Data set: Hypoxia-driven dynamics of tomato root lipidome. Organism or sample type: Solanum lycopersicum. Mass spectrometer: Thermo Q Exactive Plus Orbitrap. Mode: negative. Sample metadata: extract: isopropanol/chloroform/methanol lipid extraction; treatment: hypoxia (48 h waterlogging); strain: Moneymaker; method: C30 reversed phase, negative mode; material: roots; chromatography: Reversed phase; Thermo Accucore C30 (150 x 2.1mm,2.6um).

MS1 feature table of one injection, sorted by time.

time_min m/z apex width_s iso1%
9.73 113.9248 4.1e5 2 -
9.73 621.4373 3.8e5 13 38
9.73 220.8770 3.1e5 10 -
9.73 219.8781 2.7e5 11 -
9.73 216.8791 2.4e5 11 -
9.73 131.9144 1.9e5 45 -
9.73 218.8774 1.7e5 10 -
9.73 221.8783 1.6e5 12 -
9.73 259.9006 1.1e5 9 -
9.73 187.8880 8.8e4 10 -
9.73 117.9238 8.1e4 43 -
9.73 160.8916 8.0e4 10 -
9.73 184.8889 7.9e4 10 -
9.73 188.8869 7.8e4 10 -
9.73 160.9782 7.0e4 10 -
9.73 159.8928 6.5e4 11 -
9.73 256.9062 6.1e4 9 -
9.73 115.9150 5.6e4 23 -
9.74 117.9351 4.3e5 5 -
9.74 115.8791 5.4e4 7 -
9.75 791.4951 7.0e4 8 -
9.79 113.0228 1.8e5 10 -
9.79 770.4982 1.5e5 8 41
9.80 112.9801 1.4e5 4 -
9.83 112.9462 1.3e5 7 -
9.83 112.9808 1.3e5 5 -
9.85 113.0238 1.3e5 3 -
9.85 796.5137 9.2e4 9 59
9.86 112.9803 1.5e5 9 -
9.86 129.0544 1.1e5 223 -
9.86 810.5295 1.0e5 9 54
9.86 160.9782 7.6e4 33 -
9.88 113.9249 3.5e5 10 -
9.88 118.9228 3.0e5 5 -
9.88 112.9448 1.4e5 8 -
9.88 469.3147 6.9e4 6 22
9.89 113.9875 4.8e5 32 -
9.89 231.9313 1.3e5 84 -
9.89 789.5162 1.1e5 6 51
9.90 117.9350 4.4e5 6 -
9.92 112.9800 1.6e5 5 -
9.92 130.9277 1.3e5 9 -
9.92 213.9101 1.1e5 27 13
9.94 772.5137 2.4e5 8 44
9.94 146.9265 9.5e4 44 -
9.94 784.5138 8.8e4 7 -
9.94 160.9344 7.9e4 28 -
9.94 127.0387 5.9e4 6 -
9.98 112.9459 1.4e5 8 -
9.98 162.8924 8.8e4 29 -
9.98 708.4613 5.8e4 12 -
9.99 342.8550 1.1e5 27 -
9.99 158.9897 9.8e4 21 -
9.99 199.8504 9.4e4 28 -
9.99 131.0701 6.1e4 142 -
10.01 142.9278 3.9e5 19 3
10.01 117.9177 2.5e5 30 -
10.01 100.9245 2.4e5 27 -
10.01 146.9206 1.7e5 27 -
10.01 112.9883 1.6e5 151 -
10.01 130.9277 1.5e5 21 -
10.01 729.4714 1.2e5 7 46
10.01 114.9885 1.1e5 29 -
10.01 134.9206 1.0e5 44 -
10.01 148.9177 7.4e4 108 -
10.01 210.9159 7.0e4 29 -
10.01 102.9305 7.0e4 13 -
10.01 180.9724 6.8e4 34 -
10.01 805.4870 5.9e4 7 40
10.02 118.9228 4.5e5 8 -
10.02 149.9357 4.3e5 79 -
10.02 767.4871 3.6e5 6 42
10.02 133.9223 3.3e5 19 -
10.02 303.8985 1.4e5 27 26
10.02 257.9085 1.2e5 29 -
10.02 145.9256 9.8e4 44 -
10.02 156.8938 7.2e4 28 -
10.02 742.5478 7.1e4 5 49
10.02 341.8573 6.9e4 29 -
10.02 160.8916 5.8e4 20 -
10.02 206.8827 5.8e4 29 -
10.02 144.9162 5.4e4 30 -
10.04 112.9803 1.6e5 16 -
10.05 118.9351 8.1e4 30 -
10.06 764.4874 4.2e5 7 44
10.06 112.9450 1.4e5 6 -
10.06 115.8785 5.7e4 20 -
10.08 745.5301 5.4e4 11 42
10.09 117.9177 2.5e5 14 -
10.09 112.9895 7.6e4 35 -
10.09 101.9227 6.6e4 44 -
10.11 113.9875 4.8e5 6 -
10.11 824.5450 1.8e5 7 43
10.11 696.4613 7.2e4 9 48
10.11 261.9141 6.1e4 42 -
10.12 133.9223 3.0e5 14 -
10.12 618.4773 2.3e5 12 36
10.12 682.4455 1.7e5 8 44
10.13 920.5955 2.2e5 20 55
10.13 134.8934 1.8e5 12 -
10.14 778.5029 5.9e4 8 47
10.16 113.9248 3.8e5 11 -
10.16 118.9229 3.5e5 5 -
10.17 159.9778 2.6e5 45 -
10.17 112.9875 1.5e5 36 -
10.17 722.4769 1.4e5 7 49
10.17 113.0236 1.4e5 9 -
10.17 131.0337 9.3e4 288 -
10.17 206.9721 6.5e4 30 -
10.17 145.0495 1.9e5 176 -
10.17 113.0228 1.7e5 4 -
10.19 800.5361 7.8e4 18 25
10.19 456.2186 7.7e4 11 -
10.20 667.5309 1.6e5 5 51
10.20 729.4713 1.2e5 9 46
10.20 781.5239 5.4e4 7 47
10.22 567.3903 1.9e5 7 37
10.23 752.5235 9.8e4 6 52
10.24 100.9245 2.3e5 12 -
10.24 112.9804 1.7e5 20 -
10.24 112.9808 1.6e5 8 -
10.24 112.9457 1.5e5 6 -
10.24 523.3639 1.4e5 6 33
10.24 591.3516 1.2e5 6 25
10.24 271.0160 5.8e4 29 -
10.24 115.9154 5.5e4 11 -
10.25 113.9248 3.5e5 5 -
10.25 652.4562 2.6e5 15 40
10.25 815.4988 2.3e5 9 55
10.25 160.9728 2.2e5 46 -
10.26 103.0386 9.3e4 32 -
10.26 957.5794 5.9e4 16 -
10.28 842.5174 8.0e4 6 -
10.28 793.5117 6.3e4 14 -
10.28 564.4033 7.9e4 8 38
10.29 776.5535 1.4e5 21 47
10.30 717.4716 1.7e5 12 40
10.30 684.4612 1.4e5 16 46
10.30 744.5271 1.2e5 19 -
10.32 248.9603 1.3e5 27 -
10.33 594.4352 1.1e5 6 51
10.33 819.5014 6.4e4 6 52
10.35 877.2159 1.5e5 9 83
10.35 526.4477 1.0e5 5 52
10.36 880.2141 5.5e4 9 64
10.37 113.0225 1.1e5 3 -
10.41 117.9350 1.5e5 2 -
10.44 887.5141 3.7e5 7 51
10.44 113.0229 1.0e5 6 -
10.48 146.9223 1.3e5 67 -
10.49 841.5134 1.4e5 6 49
10.53 149.9357 3.1e5 9 -
10.54 710.4769 1.1e5 20 -
10.58 887.5139 4.4e5 4 52
10.58 112.9805 7.6e4 10 -
10.62 836.5166 9.1e4 6 43
10.62 933.5042 1.7e5 6 -
10.64 877.2158 2.6e5 5 74
10.64 834.5123 1.2e5 6 -
10.64 859.5250 1.1e5 7 -
10.64 934.5072 1.1e5 6 -
10.65 112.9801 9.1e4 4 -
10.68 116.9196 4.2e5 4 -
10.68 113.9248 1.7e5 4 -
10.69 113.0229 1.6e5 6 -
10.69 798.5294 1.5e5 6 43
10.69 146.9220 1.2e5 5 8
10.69 112.9874 1.0e5 12 -
10.69 112.9444 8.1e4 6 -
10.71 149.9357 3.4e5 18 -
10.71 226.9781 1.5e5 7 -
10.71 117.9177 1.3e5 19 -
10.71 112.9802 1.3e5 8 -
10.71 258.9008 7.2e4 18 -
10.72 212.9103 2.9e5 18 -
10.72 113.9249 2.3e5 5 -
10.72 231.9313 1.5e5 26 -
10.72 112.9458 1.2e5 7 -
10.72 113.0239 9.7e4 5 -
10.72 158.9898 6.7e4 6 -
10.74 112.9808 1.1e5 6 -
10.75 808.5137 3.4e5 6 50
10.75 782.4986 5.8e4 12 58
10.76 756.4822 1.7e5 11 37
10.76 146.9223 1.2e5 3 -
10.77 112.9447 8.1e4 3 -
10.78 447.3481 1.1e5 11 35
10.83 134.8934 1.7e5 31 -
10.83 113.0233 1.4e5 6 -
10.83 600.4669 8.2e4 6 39
10.83 765.5157 7.0e4 7 -
10.85 819.5024 1.7e5 6 41
10.85 740.5252 1.6e5 6 44
10.85 112.9800 1.0e5 8 -
10.85 112.9458 9.2e4 5 -
10.86 113.9248 1.9e5 5 -
10.90 812.5453 1.3e5 18 47
10.90 791.5315 1.0e5 7 51
10.91 369.3374 2.8e5 12 28
10.92 112.9447 8.0e4 6 -
